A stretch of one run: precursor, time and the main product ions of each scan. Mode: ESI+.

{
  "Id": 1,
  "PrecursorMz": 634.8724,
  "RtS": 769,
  "mz": [226.9507,158.9644,296.9931,631.4004,295.8089,135.0018,242.2796,171.1344,162.0509,160.1271,90.9752,225.0558,307.9698,200.9500],
  "rel": [9999,2330,1611,1437,1359,1301,1301,1282,1223,1203,1126,1126,1106,1048]
}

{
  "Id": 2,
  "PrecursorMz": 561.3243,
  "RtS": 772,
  "mz": [561.3237,559.3790,559.5178,559.4589,515.3161,226.9531,175.0369,158.9628,304.9813,457.2915,235.2066,203.1405,452.1791,176.0641],
  "rel": [9999,4821,4609,2553,1826,1117,1099,1011,993,975,958,940,868,833]
}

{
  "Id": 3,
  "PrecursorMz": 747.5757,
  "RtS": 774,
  "mz": [747.5763,745.5595,635.4640,499.0221,537.3967,186.1250,672.4512,538.3936,635.4279,194.9964,532.3698,271.0801,392.0847,746.0145],
  "rel": [9999,4772,2467,2037,2010,1822,1795,1716,1636,1609,1528,1448,1448,1394]
}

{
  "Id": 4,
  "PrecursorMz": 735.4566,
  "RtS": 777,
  "mz": [735.4509,226.9478,733.5806,733.5469,118.9491,665.0110,186.1273,294.9421,230.9850,420.9780,190.9229,607.3837,216.9271,466.3011],
  "rel": [9999,2612,2265,1653,1306,1266,1245,1245,1183,1163,1081,1061,1041,1041]
}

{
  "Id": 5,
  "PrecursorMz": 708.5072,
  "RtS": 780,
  "mz": [607.3897,664.4587,551.3307,495.2632,663.4511,608.3961,312.0371,439.1958,226.9538,167.9799,199.1404,552.3308,298.0314,552.1257],
  "rel": [9999,7680,6557,5058,5009,2973,2318,2295,2248,1780,1686,1662,1639,1499]
}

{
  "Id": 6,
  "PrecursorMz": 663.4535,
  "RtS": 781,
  "mz": [495.2656,551.3270,537.3929,226.9502,496.2713,608.3845,383.1291,660.5428,552.3261,429.2860,661.4869,223.0657,524.4731,607.5135],
  "rel": [9999,6830,5712,3264,2751,2680,2378,2355,2214,2098,2051,1794,1748,1725]
}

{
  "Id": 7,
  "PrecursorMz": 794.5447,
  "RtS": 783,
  "mz": [607.3877,663.4505,551.3256,664.4578,130.1593,608.3920,216.9205,495.2635,609.3933,226.9534,552.3289,132.1013,551.3824,610.3976],
  "rel": [9999,8056,3630,3401,3108,2220,1991,1837,1532,1516,1455,1378,1225,1210]
}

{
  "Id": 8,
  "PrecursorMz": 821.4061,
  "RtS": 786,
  "mz": [685.4359,686.4351,687.4338,258.1579,157.1365,156.1306,345.7345,376.9552,477.3108,666.2202,313.1761,216.9238,614.8128,688.4615],
  "rel": [9999,5673,1572,936,781,713,691,691,669,658,635,624,624,613]
}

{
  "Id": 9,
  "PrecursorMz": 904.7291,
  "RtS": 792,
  "mz": [242.2849,226.9505,362.9274,430.9168,498.9016,243.2860,663.4478,566.8811,664.4568,224.8152,551.3396,634.8821,158.9636,326.8712],
  "rel": [9999,7851,6074,5117,4004,3593,3340,2109,1797,1640,1640,1621,1562,1543]
}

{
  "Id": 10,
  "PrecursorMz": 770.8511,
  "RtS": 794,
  "mz": [226.9527,362.9231,430.9099,176.9939,195.0047,120.9674,90.9794,109.0831,506.7956,628.5184,200.2045,227.9584,362.9659,494.9482],
  "rel": [9999,3579,3039,1013,1013,973,961,961,895,881,868,868,868,868]
}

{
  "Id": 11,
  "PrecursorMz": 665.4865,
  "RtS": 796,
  "mz": [523.4688,495.2625,607.3880,551.3289,496.2620,552.3282,525.4835,608.3855,524.4713,200.9483,663.4554,439.1930,190.9227,282.2780],
  "rel": [9999,7548,5253,4077,3691,2734,2700,2534,2483,2198,1913,1677,1594,1510]
}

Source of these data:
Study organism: Homo sapiens
Instrument: maXis
Preparation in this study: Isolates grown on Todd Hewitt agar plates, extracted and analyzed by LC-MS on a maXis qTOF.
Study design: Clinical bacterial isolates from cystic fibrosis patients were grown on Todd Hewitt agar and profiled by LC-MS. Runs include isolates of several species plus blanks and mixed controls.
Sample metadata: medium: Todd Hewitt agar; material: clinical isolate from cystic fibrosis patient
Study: CF Strains Todd Hewitt Agar
